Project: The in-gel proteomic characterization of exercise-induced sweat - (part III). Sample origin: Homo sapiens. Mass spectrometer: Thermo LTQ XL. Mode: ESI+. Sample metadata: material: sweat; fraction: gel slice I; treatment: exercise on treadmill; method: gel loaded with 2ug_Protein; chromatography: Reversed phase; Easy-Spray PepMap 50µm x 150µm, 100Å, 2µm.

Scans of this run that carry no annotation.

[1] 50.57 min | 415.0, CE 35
mass/charge = 320.9; 327.0; 343.9; 344.8; 396.2; 397.1; 399.2
I(rel) = 2; 100; 2; 11; 5; 11; 5

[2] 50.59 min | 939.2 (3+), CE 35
mass/charge = 584.5; 669.5; 765.4; 893.4; 897.6; 901.2; 921.4; 1006.6; 1075.2; 1082.4; 1168.7; 1169.6; 1236.9; 1237.9; 1281.8; 1286.5; 1348.7; 1352.9; 1364.7; 1451.7; 1452.7; 1534.4
I(rel) = 50; 88; 68; 66; 45; 47; 48; 41; 53; 39; 67; 43; 100; 95; 43; 51; 43; 53; 52; 55; 76; 43

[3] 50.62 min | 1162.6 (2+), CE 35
mass/charge = 534.4; 562.4; 881.7; 1016.2; 1016.8; 1054.4; 1062.6; 1091.4; 1109.8; 1116.2; 1129.6; 1130.6; 1135.8; 1194.9; 1196.0; 1308.0; 1332.8; 1436.9; 1762.1; 1763.0; 1763.6; 1889.1
I(rel) = 11; 13; 30; 13; 11; 14; 11; 15; 13; 14; 46; 17; 17; 36; 45; 14; 14; 17; 100; 52; 13; 12

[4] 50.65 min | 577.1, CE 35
mass/charge = 221.0; 267.0; 281.1; 355.2; 396.2; 415.0; 427.3; 463.1; 475.2; 482.9; 489.0; 516.2; 517.3; 518.1; 519.3; 531.2; 533.2; 535.9; 541.2; 557.2; 558.5; 559.2
I(rel) = 30; 16; 37; 45; 9; 40; 14; 13; 10; 16; 14; 11; 15; 22; 9; 12; 13; 10; 25; 10; 61; 100

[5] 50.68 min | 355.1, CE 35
mass/charge = 267.0; 269.0; 284.9; 337.2; 339.1
I(rel) = 100; 2; 16; 3; 5

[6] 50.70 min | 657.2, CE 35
mass/charge = 204.2; 274.1; 291.3; 292.1; 366.2; 472.5; 475.4; 520.9; 543.0; 555.3; 563.0; 563.9; 593.4; 597.3; 598.2; 610.4; 621.0; 636.6; 638.7; 639.3; 640.2; 647.5
I(rel) = 35; 27; 3; 15; 100; 3; 2; 3; 14; 3; 9; 2; 3; 5; 5; 3; 3; 3; 25; 12; 4; 5

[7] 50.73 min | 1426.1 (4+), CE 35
mass/charge = 868.3; 998.4; 1008.8; 1107.5; 1134.3; 1149.2; 1254.8; 1283.9; 1343.9; 1353.9; 1380.3; 1381.7; 1388.1; 1400.5; 1403.9; 1407.9; 1408.6; 1478.7; 1563.0; 1866.8
I(rel) = 12; 39; 52; 48; 17; 32; 83; 72; 100; 50; 42; 43; 29; 43; 71; 55; 95; 17; 14; 54

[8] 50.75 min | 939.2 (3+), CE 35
mass/charge = 585.2; 610.2; 677.2; 765.5; 766.6; 893.6; 897.5; 918.1; 920.9; 1006.5; 1069.7; 1090.7; 1136.6; 1168.7; 1201.7; 1236.6; 1237.4; 1281.7; 1352.9; 1354.1; 1452.0; 1453.1
I(rel) = 76; 44; 63; 79; 38; 66; 38; 59; 38; 51; 53; 80; 52; 59; 47; 60; 63; 94; 79; 60; 100; 60

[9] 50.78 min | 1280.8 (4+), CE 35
mass/charge = 674.0; 891.4; 900.7; 915.7; 1018.3; 1119.2; 1199.6; 1203.2; 1205.4; 1228.0; 1237.4; 1249.9; 1253.7; 1261.0; 1262.4; 1341.7; 1429.2; 1436.8; 1461.6; 1466.5; 1510.2; 1719.3
I(rel) = 24; 30; 26; 26; 22; 42; 41; 44; 43; 37; 40; 28; 44; 39; 100; 48; 81; 23; 38; 67; 45; 25

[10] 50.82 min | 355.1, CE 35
mass/charge = 267.0; 269.0; 284.9; 337.1; 339.1
I(rel) = 100; 2; 17; 3; 5

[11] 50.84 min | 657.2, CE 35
mass/charge = 204.2; 274.1; 292.2; 366.1; 461.0; 486.6; 495.5; 521.1; 542.7; 543.4; 552.8; 560.9; 562.4; 597.3; 598.2; 611.2; 620.4; 621.2; 634.4; 638.3; 639.1; 640.2
I(rel) = 34; 22; 21; 100; 4; 4; 4; 6; 16; 6; 3; 4; 3; 11; 11; 6; 7; 11; 5; 8; 30; 5

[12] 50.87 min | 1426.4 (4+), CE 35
mass/charge = 657.4; 1169.9; 1230.7; 1294.1; 1301.7; 1345.8; 1348.7; 1391.6; 1393.5; 1398.5; 1404.8; 1407.2; 1409.3; 1499.6; 1549.0; 1552.2; 1592.4; 1637.3; 1646.6; 1767.6; 1776.8; 1831.1
I(rel) = 16; 19; 23; 80; 20; 58; 35; 13; 28; 18; 54; 75; 30; 25; 100; 43; 9; 15; 19; 58; 22; 8

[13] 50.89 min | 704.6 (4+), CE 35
mass/charge = 526.3; 527.2; 535.4; 575.9; 585.0; 641.6; 668.1; 677.2; 683.2; 684.8; 686.8; 687.5; 732.6; 733.5; 768.0; 768.7; 824.8; 874.3; 890.9; 897.5; 909.7; 960.3
I(rel) = 22; 23; 35; 19; 40; 71; 26; 52; 35; 19; 42; 28; 68; 26; 51; 52; 100; 77; 30; 20; 27; 22

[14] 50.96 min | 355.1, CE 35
mass/charge = 267.1; 284.9; 337.1; 339.2
I(rel) = 100; 17; 3; 4

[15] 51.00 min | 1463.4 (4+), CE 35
mass/charge = 588.8; 602.1; 700.3; 708.8; 824.6; 838.0; 1038.5; 1080.9; 1255.9; 1258.8; 1276.0; 1295.1; 1349.6; 1403.0; 1435.9; 1437.5; 1572.0; 1698.1; 1702.9; 1828.9
I(rel) = 13; 12; 13; 31; 16; 12; 21; 24; 47; 16; 8; 13; 34; 65; 88; 10; 100; 8; 20; 23

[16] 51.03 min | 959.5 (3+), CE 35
mass/charge = 670.5; 694.1; 793.6; 836.1; 895.3; 897.8; 900.7; 913.0; 923.3; 938.6; 940.8; 941.9; 944.0; 945.1; 1014.8; 1020.4; 1130.5; 1138.4; 1155.5; 1170.4; 1199.6; 1260.1
I(rel) = 38; 29; 29; 38; 30; 48; 31; 46; 40; 43; 100; 47; 35; 42; 33; 35; 46; 31; 29; 49; 33; 66

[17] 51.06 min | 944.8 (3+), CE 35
mass/charge = 475.1; 526.4; 585.0; 627.5; 669.4; 779.9; 797.9; 830.2; 859.2; 881.5; 896.9; 899.7; 917.3; 923.6; 926.4; 1054.8; 1081.8; 1090.8; 1099.4; 1133.0; 1253.1; 1305.4
I(rel) = 8; 8; 10; 9; 9; 9; 8; 9; 8; 14; 13; 10; 8; 100; 10; 11; 16; 17; 8; 9; 8; 8

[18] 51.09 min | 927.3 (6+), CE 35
mass/charge = 658.0; 758.6; 762.1; 780.2; 813.4; 904.0; 911.0; 943.9; 957.6; 958.3; 973.0; 991.0; 1001.3; 1009.6; 1034.2; 1049.9; 1138.0; 1138.9; 1181.8; 1196.3; 1197.0; 1201.5
I(rel) = 20; 43; 20; 36; 22; 56; 49; 19; 31; 26; 31; 32; 40; 20; 32; 21; 19; 26; 22; 21; 20; 100

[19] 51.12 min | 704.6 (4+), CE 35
mass/charge = 449.3; 526.4; 527.0; 535.4; 585.0; 641.5; 645.2; 668.1; 676.9; 683.0; 686.2; 686.8; 687.5; 732.5; 733.2; 768.1; 824.6; 825.2; 857.7; 874.3; 890.6; 960.1
I(rel) = 27; 18; 18; 36; 39; 54; 19; 23; 42; 23; 29; 41; 27; 56; 32; 100; 84; 26; 37; 79; 26; 36

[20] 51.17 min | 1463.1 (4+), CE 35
mass/charge = 523.3; 810.6; 860.7; 893.7; 1006.6; 1112.7; 1187.1; 1212.2; 1218.2; 1250.6; 1296.8; 1299.9; 1399.3; 1441.8; 1443.0; 1445.7; 1667.6; 1715.1; 1736.5; 1739.3; 1922.8
I(rel) = 13; 39; 29; 34; 40; 31; 38; 17; 29; 43; 44; 25; 47; 14; 100; 48; 42; 22; 59; 59; 11

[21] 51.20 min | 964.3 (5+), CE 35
mass/charge = 636.9; 809.4; 899.8; 903.2; 915.2; 920.9; 943.5; 945.6; 947.8; 949.0; 1056.3; 1071.7; 1075.1; 1108.4; 1126.7; 1139.1; 1147.7; 1148.9; 1151.0; 1152.0; 1204.1; 1205.1
I(rel) = 11; 12; 9; 31; 8; 11; 21; 11; 16; 10; 14; 10; 23; 13; 23; 15; 10; 9; 20; 16; 100; 9

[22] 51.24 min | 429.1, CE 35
mass/charge = 319.1; 341.1; 357.7; 358.7; 410.3; 411.2
I(rel) = 5; 100; 3; 12; 4; 6

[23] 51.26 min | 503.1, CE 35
mass/charge = 221.1; 265.1; 281.0; 298.2; 298.9; 341.2; 389.1; 409.2; 415.2; 443.0; 444.2; 459.2; 461.8; 467.0; 484.2; 485.2
I(rel) = 9; 4; 100; 6; 4; 11; 5; 3; 33; 3; 3; 4; 3; 3; 17; 20

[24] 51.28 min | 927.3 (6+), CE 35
mass/charge = 715.1; 771.1; 812.8; 818.6; 882.0; 883.4; 889.9; 900.4; 903.7; 907.0; 908.9; 909.7; 965.7; 990.6; 1007.1; 1061.9; 1113.5; 1144.0; 1179.7; 1196.8; 1201.4; 1296.5
I(rel) = 34; 38; 24; 22; 26; 34; 24; 54; 100; 48; 60; 24; 45; 32; 37; 35; 33; 30; 44; 35; 28; 23

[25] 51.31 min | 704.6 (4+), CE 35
mass/charge = 526.5; 535.5; 568.3; 585.1; 589.9; 591.2; 640.8; 641.5; 645.1; 646.1; 668.1; 676.9; 686.1; 687.1; 732.7; 768.3; 824.8; 841.2; 874.0; 874.8; 890.6; 960.7
I(rel) = 28; 31; 26; 23; 23; 29; 31; 41; 60; 22; 35; 42; 48; 68; 97; 92; 100; 22; 51; 48; 66; 24

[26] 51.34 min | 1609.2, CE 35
mass/charge = 709.6; 1589.0
I(rel) = 100; 77

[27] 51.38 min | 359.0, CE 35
mass/charge = 245.1; 265.0; 267.4; 268.1; 269.0; 270.0; 271.0; 285.5; 286.6; 288.1; 313.3; 315.2; 318.2; 323.0; 327.2; 331.1; 339.2; 341.0; 342.2; 343.0; 359.0
I(rel) = 3; 4; 3; 6; 16; 24; 9; 2; 3; 3; 5; 4; 4; 2; 8; 3; 6; 100; 2; 4; 6

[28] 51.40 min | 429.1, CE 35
mass/charge = 319.0; 341.1; 358.0; 358.8; 393.1; 410.3; 411.1
I(rel) = 4; 100; 4; 9; 3; 3; 6

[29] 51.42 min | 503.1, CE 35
mass/charge = 221.1; 265.1; 281.2; 298.0; 298.8; 327.1; 341.0; 358.6; 388.4; 389.2; 408.9; 415.1; 418.4; 443.9; 459.3; 461.7; 472.7; 482.6; 483.4; 484.3; 485.1; 486.1
I(rel) = 6; 4; 100; 2; 5; 2; 8; 2; 2; 3; 4; 26; 2; 2; 3; 4; 2; 3; 4; 7; 24; 2

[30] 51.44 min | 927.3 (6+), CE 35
mass/charge = 627.5; 780.0; 813.2; 845.7; 882.2; 883.2; 894.2; 897.2; 900.5; 908.7; 909.6; 912.7; 944.0; 968.4; 1107.4; 1129.8; 1148.9; 1174.9; 1182.0; 1192.2; 1198.7; 1201.2
I(rel) = 31; 31; 48; 30; 35; 39; 46; 85; 42; 100; 40; 29; 40; 32; 37; 55; 39; 36; 27; 72; 29; 83

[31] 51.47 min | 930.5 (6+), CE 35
mass/charge = 758.6; 815.9; 851.7; 858.4; 879.6; 893.7; 898.0; 911.6; 912.9; 944.7; 961.0; 964.4; 990.7; 1001.2; 1037.7; 1043.9; 1062.0; 1138.3; 1144.5; 1157.9; 1201.4; 1205.6
I(rel) = 73; 49; 52; 41; 45; 42; 37; 49; 49; 58; 67; 36; 31; 35; 30; 31; 32; 34; 100; 32; 65; 65

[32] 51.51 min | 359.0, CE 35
mass/charge = 265.1; 268.1; 269.1; 270.1; 271.2; 287.3; 300.2; 313.3; 315.1; 317.1; 318.0; 327.0; 331.2; 338.5; 341.0; 342.0; 343.1; 359.1
I(rel) = 2; 7; 13; 21; 7; 5; 2; 2; 3; 3; 3; 9; 3; 3; 100; 3; 4; 3

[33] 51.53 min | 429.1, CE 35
mass/charge = 319.0; 335.1; 341.1; 357.9; 358.7; 411.1
I(rel) = 4; 2; 100; 3; 10; 6

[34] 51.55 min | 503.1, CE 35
mass/charge = 221.1; 265.2; 281.2; 298.1; 299.0; 327.3; 341.1; 367.3; 389.2; 415.1; 443.8; 458.1; 459.2; 467.2; 483.2; 484.3; 485.1
I(rel) = 8; 4; 100; 3; 4; 2; 11; 2; 3; 30; 5; 2; 3; 5; 4; 8; 17

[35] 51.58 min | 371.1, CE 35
mass/charge = 128.9; 147.1; 240.9; 257.1; 258.6; 259.3; 277.0; 281.1; 282.0; 283.1; 311.2; 312.0; 324.6; 327.1; 329.9; 351.2; 352.4; 353.2; 355.2; 370.8
I(rel) = 6; 5; 2; 11; 2; 3; 21; 4; 7; 5; 2; 2; 2; 2; 5; 2; 9; 24; 100; 2

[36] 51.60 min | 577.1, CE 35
mass/charge = 221.1; 267.0; 281.1; 355.2; 415.1; 428.7; 462.2; 463.2; 483.1; 488.7; 517.9; 530.4; 531.2; 535.2; 541.3; 549.5; 556.5; 557.4; 558.7; 559.5; 567.2; 577.2
I(rel) = 54; 10; 21; 43; 20; 12; 12; 22; 11; 12; 19; 11; 19; 11; 26; 13; 10; 19; 100; 60; 11; 11

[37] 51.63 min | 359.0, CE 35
mass/charge = 266.9; 268.1; 269.2; 270.1; 271.1; 286.3; 287.1; 288.0; 299.2; 315.0; 317.1; 318.1; 323.0; 327.0; 338.8; 340.0; 341.1; 342.1; 343.0; 344.3
I(rel) = 2; 12; 15; 23; 6; 2; 4; 5; 3; 3; 3; 4; 3; 15; 2; 5; 100; 4; 3; 2

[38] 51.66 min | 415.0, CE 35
mass/charge = 321.1; 327.0; 344.7; 396.3; 397.1; 399.1
I(rel) = 2; 100; 11; 5; 11; 4

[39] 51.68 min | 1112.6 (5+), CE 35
mass/charge = 551.6; 953.8; 959.7; 1063.6; 1093.5; 1139.3; 1143.5; 1171.7; 1189.0; 1201.5; 1202.5; 1220.8; 1224.7; 1225.6; 1253.2; 1258.8; 1282.1; 1338.4; 1343.5; 1437.8; 1480.5; 1506.7
I(rel) = 38; 38; 84; 44; 45; 43; 47; 95; 51; 38; 51; 38; 100; 68; 36; 56; 74; 53; 38; 44; 37; 39

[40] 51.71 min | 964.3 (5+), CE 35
mass/charge = 530.3; 872.3; 903.1; 911.1; 927.8; 942.3; 945.4; 946.7; 1040.8; 1074.4; 1100.4; 1110.7; 1118.5; 1151.5; 1152.2; 1171.4; 1176.0; 1204.1; 1229.7; 1237.7; 1278.6; 1309.2
I(rel) = 11; 9; 29; 12; 20; 8; 32; 18; 10; 9; 10; 8; 10; 10; 42; 7; 10; 100; 10; 9; 8; 8

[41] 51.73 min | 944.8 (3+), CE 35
mass/charge = 778.7; 798.6; 804.0; 880.5; 885.3; 898.8; 903.9; 904.9; 908.9; 909.6; 917.3; 923.1; 923.9; 926.6; 932.4; 1015.2; 1042.0; 1069.6; 1131.4; 1252.6; 1353.1; 1354.1
I(rel) = 12; 9; 12; 11; 13; 11; 10; 10; 11; 9; 19; 17; 100; 27; 8; 9; 8; 9; 9; 8; 16; 10

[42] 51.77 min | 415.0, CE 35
mass/charge = 327.0; 344.7; 397.1; 399.2
I(rel) = 100; 12; 8; 4

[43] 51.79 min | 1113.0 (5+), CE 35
mass/charge = 959.2; 993.2; 1053.5; 1068.9; 1075.1; 1090.4; 1143.6; 1153.8; 1172.1; 1178.2; 1179.4; 1192.5; 1194.7; 1195.9; 1213.1; 1225.2; 1246.3; 1251.3; 1253.8; 1281.7; 1343.7; 1418.2
I(rel) = 100; 59; 52; 67; 71; 43; 55; 42; 63; 43; 57; 88; 46; 44; 99; 45; 97; 50; 60; 96; 53; 68

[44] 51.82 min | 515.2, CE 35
mass/charge = 235.2; 329.2; 330.3; 343.3; 344.2; 345.2; 379.3; 408.4; 421.2; 422.4; 455.2; 456.0; 468.7; 469.5; 470.4; 471.1; 478.8; 486.1; 495.2; 496.5; 497.2; 498.0
I(rel) = 3; 100; 24; 3; 3; 4; 2; 2; 6; 3; 5; 5; 3; 2; 2; 4; 3; 2; 6; 12; 20; 7

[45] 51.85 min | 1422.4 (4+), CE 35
mass/charge = 693.1; 846.3; 955.6; 978.3; 1090.2; 1160.6; 1190.4; 1238.8; 1290.0; 1313.8; 1362.3; 1364.0; 1373.1; 1374.9; 1403.8; 1409.3; 1521.9; 1538.3; 1655.2; 1679.4; 1753.0; 1977.3
I(rel) = 12; 6; 11; 6; 17; 5; 16; 9; 12; 7; 8; 9; 17; 14; 46; 6; 100; 48; 13; 17; 30; 11

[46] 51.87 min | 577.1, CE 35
mass/charge = 221.2; 267.2; 281.0; 354.5; 355.1; 401.0; 415.0; 459.1; 463.2; 483.1; 489.1; 517.9; 531.0; 532.2; 533.1; 541.3; 556.3; 557.2; 558.3; 559.1; 560.3; 567.5
I(rel) = 34; 12; 36; 10; 37; 11; 16; 9; 21; 11; 13; 24; 10; 8; 9; 11; 8; 20; 39; 100; 9; 10

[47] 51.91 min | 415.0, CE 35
mass/charge = 301.0; 327.0; 344.7; 373.5; 396.3; 397.1; 399.1
I(rel) = 2; 100; 12; 2; 7; 9; 4

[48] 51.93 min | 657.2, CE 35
mass/charge = 204.0; 274.1; 292.1; 366.1; 439.1; 454.2; 543.0; 563.2; 577.7; 584.3; 597.6; 611.2; 613.3; 617.6; 619.1; 621.1; 635.4; 637.1; 638.1; 639.1; 640.1; 647.5
I(rel) = 39; 34; 25; 100; 5; 7; 24; 6; 5; 5; 20; 11; 9; 8; 10; 23; 5; 10; 5; 76; 5; 9

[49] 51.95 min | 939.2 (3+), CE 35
mass/charge = 584.9; 669.4; 765.4; 875.2; 894.9; 921.0; 1026.4; 1069.6; 1090.8; 1125.5; 1135.9; 1162.3; 1168.7; 1236.9; 1281.8; 1283.0; 1285.8; 1336.0; 1352.8; 1354.1; 1451.9; 1580.0
I(rel) = 49; 37; 56; 37; 52; 84; 41; 57; 63; 34; 37; 36; 100; 46; 34; 77; 34; 34; 39; 36; 58; 34

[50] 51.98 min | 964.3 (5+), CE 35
mass/charge = 888.9; 889.9; 911.6; 915.3; 923.4; 924.3; 937.8; 945.9; 946.8; 1091.1; 1133.2; 1142.9; 1143.7; 1147.9; 1150.4; 1152.0; 1154.8; 1180.1; 1203.5; 1204.3; 1228.7; 1458.3
I(rel) = 10; 10; 14; 10; 9; 12; 10; 11; 10; 9; 11; 12; 13; 15; 11; 24; 13; 9; 16; 100; 12; 10

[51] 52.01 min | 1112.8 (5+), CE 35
mass/charge = 932.7; 953.6; 959.5; 992.5; 1053.2; 1143.4; 1171.9; 1193.1; 1196.5; 1201.7; 1225.0; 1225.7; 1250.0; 1251.6; 1253.6; 1259.1; 1267.2; 1282.3; 1338.4; 1343.6; 1438.0; 1561.9
I(rel) = 30; 35; 36; 33; 31; 30; 37; 49; 52; 45; 100; 53; 44; 31; 66; 36; 30; 61; 35; 67; 40; 35

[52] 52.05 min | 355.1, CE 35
mass/charge = 266.9; 284.9; 337.2; 339.0
I(rel) = 100; 19; 4; 5

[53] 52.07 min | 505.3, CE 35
mass/charge = 273.3; 281.1; 282.1; 283.2; 300.9; 342.6; 371.2; 391.2; 411.2; 417.2; 429.3; 430.7; 443.2; 445.8; 447.1; 459.1; 464.0; 469.2; 477.1; 486.6; 487.3; 488.8
I(rel) = 9; 76; 23; 85; 11; 12; 27; 20; 10; 46; 18; 9; 10; 27; 40; 14; 14; 17; 11; 30; 100; 17

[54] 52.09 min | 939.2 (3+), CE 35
mass/charge = 585.0; 641.7; 669.5; 893.8; 920.9; 921.7; 924.6; 928.2; 1075.0; 1168.8; 1169.8; 1171.0; 1236.5; 1237.7; 1277.4; 1281.8; 1286.3; 1336.1; 1347.9; 1353.0; 1452.1; 1453.1
I(rel) = 29; 41; 42; 31; 26; 28; 26; 24; 35; 25; 27; 33; 77; 100; 26; 44; 30; 39; 22; 27; 42; 34

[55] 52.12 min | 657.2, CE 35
mass/charge = 204.1; 274.2; 292.1; 366.1; 542.4; 543.2; 563.1; 579.5; 581.2; 585.3; 598.0; 603.1; 610.9; 613.0; 621.3; 628.4; 630.6; 638.3; 639.1; 640.3; 644.1; 646.6
I(rel) = 31; 29; 8; 100; 7; 31; 13; 7; 10; 7; 14; 7; 14; 12; 16; 8; 9; 9; 89; 9; 8; 10

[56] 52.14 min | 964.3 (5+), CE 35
mass/charge = 735.4; 903.6; 922.4; 928.0; 937.9; 942.7; 945.7; 950.2; 995.9; 1061.4; 1076.5; 1101.7; 1144.4; 1151.8; 1152.5; 1155.4; 1165.8; 1172.4; 1203.9; 1204.6; 1229.4; 1271.1
I(rel) = 23; 70; 27; 24; 26; 51; 42; 33; 28; 33; 30; 25; 43; 87; 69; 45; 25; 27; 100; 61; 31; 25

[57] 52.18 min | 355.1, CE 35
mass/charge = 267.0; 285.0; 337.1; 339.1
I(rel) = 100; 17; 4; 5

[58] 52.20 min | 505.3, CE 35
mass/charge = 221.1; 281.0; 282.1; 283.0; 300.5; 329.3; 331.4; 343.1; 371.4; 387.3; 411.0; 417.2; 429.4; 445.9; 447.2; 459.0; 461.3; 468.9; 473.2; 487.2; 488.1; 489.2
I(rel) = 11; 89; 34; 87; 13; 11; 14; 14; 19; 18; 14; 45; 21; 21; 23; 18; 11; 11; 15; 100; 16; 20

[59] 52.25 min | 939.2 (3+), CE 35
mass/charge = 535.4; 669.4; 765.5; 824.8; 893.4; 920.7; 1006.6; 1026.8; 1069.7; 1074.7; 1090.9; 1135.6; 1168.7; 1236.6; 1281.9; 1283.0; 1286.2; 1335.3; 1336.1; 1347.6; 1352.9; 1452.2
I(rel) = 39; 46; 54; 68; 50; 49; 41; 33; 67; 33; 100; 32; 48; 93; 39; 46; 54; 36; 45; 45; 49; 88

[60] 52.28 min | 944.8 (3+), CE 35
mass/charge = 668.2; 764.1; 776.3; 797.8; 817.8; 830.3; 884.4; 909.6; 913.8; 923.0; 923.7; 924.9; 926.6; 928.7; 1082.0; 1134.0; 1281.9; 1299.7; 1352.4; 1363.9; 1451.9; 1924.5
I(rel) = 14; 13; 11; 13; 11; 14; 12; 12; 12; 13; 100; 15; 45; 20; 12; 14; 14; 11; 10; 12; 23; 10

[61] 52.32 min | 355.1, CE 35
mass/charge = 267.0; 269.0; 284.5; 285.1; 337.1; 339.1
I(rel) = 100; 2; 3; 15; 3; 5

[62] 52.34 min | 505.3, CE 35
mass/charge = 273.1; 281.2; 282.1; 283.2; 313.3; 329.2; 331.2; 369.3; 371.4; 389.3; 411.3; 417.2; 429.3; 445.1; 447.4; 460.9; 469.0; 485.1; 486.2; 487.1; 488.1; 489.1
I(rel) = 14; 66; 26; 100; 23; 16; 17; 12; 25; 14; 19; 52; 44; 13; 45; 12; 14; 29; 23; 99; 23; 15

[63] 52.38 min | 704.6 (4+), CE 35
mass/charge = 526.4; 535.6; 568.4; 585.0; 585.7; 640.6; 641.4; 642.2; 677.0; 683.3; 686.4; 687.4; 732.5; 733.2; 768.2; 794.7; 824.3; 825.0; 857.8; 874.4; 875.5; 891.3
I(rel) = 21; 32; 19; 31; 18; 24; 45; 19; 44; 26; 32; 35; 59; 31; 100; 19; 23; 80; 22; 78; 19; 22
